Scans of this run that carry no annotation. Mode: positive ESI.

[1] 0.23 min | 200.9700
{"peaks": [[84.0808,22],[84.9599,60],[97.0286,66],[98.9753,41],[116.9878,44],[134.9989,185],[144.9830,39],[153.0096,87],[158.9726,40],[162.9939,215],[172.9776,84],[176.9827,45],[181.9877,172],[182.0332,22],[190.9886,999],[191.9892,103],[200.9731,182]]}

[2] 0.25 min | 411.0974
{"peaks": [[129.0033,24],[143.0187,180],[145.0350,22],[147.0132,20],[155.0189,103],[161.0296,72],[167.0193,67],[173.0299,77],[185.0292,203],[189.0236,22],[197.0290,70],[203.0398,47],[215.0402,25],[227.0404,73],[231.0346,46],[245.0505,999],[246.0519,85],[249.0458,57],[257.0521,40],[263.0607,165],[275.0603,86],[305.0710,101]]}

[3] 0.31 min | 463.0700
{"peaks": [[143.0189,61],[155.0190,28],[161.0296,30],[169.0340,43],[180.9744,185],[185.0298,34],[187.0454,21],[197.0297,31],[198.9851,999],[199.9859,55],[210.9852,44],[215.0399,30],[216.9959,154],[224.9997,26],[227.0405,34],[228.9958,126],[234.9855,56],[240.9956,372],[245.0504,200],[252.9965,25],[259.0060,119],[263.0611,94],[271.0067,26],[283.0058,221],[301.0162,337],[305.0713,40],[319.0266,35],[343.0279,250],[344.0295,39],[463.0697,64]]}

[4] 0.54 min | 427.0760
{"peaks": [[66.9674,30],[69.1029,25],[70.0686,27],[77.9692,28],[98.9754,60],[116.9860,48],[136.0623,58],[143.0021,52],[144.9811,31],[146.9972,28],[147.9405,32],[158.9966,75],[163.1320,30],[170.9967,223],[172.1986,32],[174.9891,32],[177.0075,121],[182.9966,181],[189.0073,198],[201.0070,298],[219.0175,234],[237.0280,62],[243.0169,238],[261.0278,999],[265.0219,49],[273.0278,58],[279.0388,545],[291.0380,48],[321.0485,323],[427.0773,44]]}

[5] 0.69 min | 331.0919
{"peaks": [[62.0346,15],[86.0687,20],[111.9450,16],[271.0710,239],[331.0921,999]]}

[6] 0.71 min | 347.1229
{"peaks": [[74.0831,190],[108.9616,242],[136.0621,999]]}

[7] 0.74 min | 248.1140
{"peaks": [[84.9598,122],[92.9022,50],[104.8808,54],[165.9992,49],[192.9099,123],[210.9212,51],[225.8868,75],[230.1039,109],[248.1138,999]]}

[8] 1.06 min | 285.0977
{"peaks": [[214.0987,208],[216.1152,50],[260.1033,114],[285.0980,999]]}

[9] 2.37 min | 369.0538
{"peaks": [[289.0967,999],[290.1000,103],[369.0545,114]]}

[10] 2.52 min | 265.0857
{"peaks": [[122.0711,999],[144.0476,297],[147.9671,62],[216.0912,286],[242.0696,114],[260.0791,238]]}

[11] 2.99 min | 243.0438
{"peaks": [[136.1746,34],[160.9893,31],[179.0021,131],[197.0121,999],[198.0147,49],[215.0224,368],[220.0290,40]]}

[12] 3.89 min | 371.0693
{"peaks": [[86.9409,72],[113.0132,75],[113.1362,62],[289.0974,783],[291.1113,999],[292.1161,127],[316.7789,78]]}

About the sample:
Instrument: Q Exactive
Preparation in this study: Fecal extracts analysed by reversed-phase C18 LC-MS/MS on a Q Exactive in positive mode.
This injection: run type: medium control
Project: ONR Primary - Rat - fecal
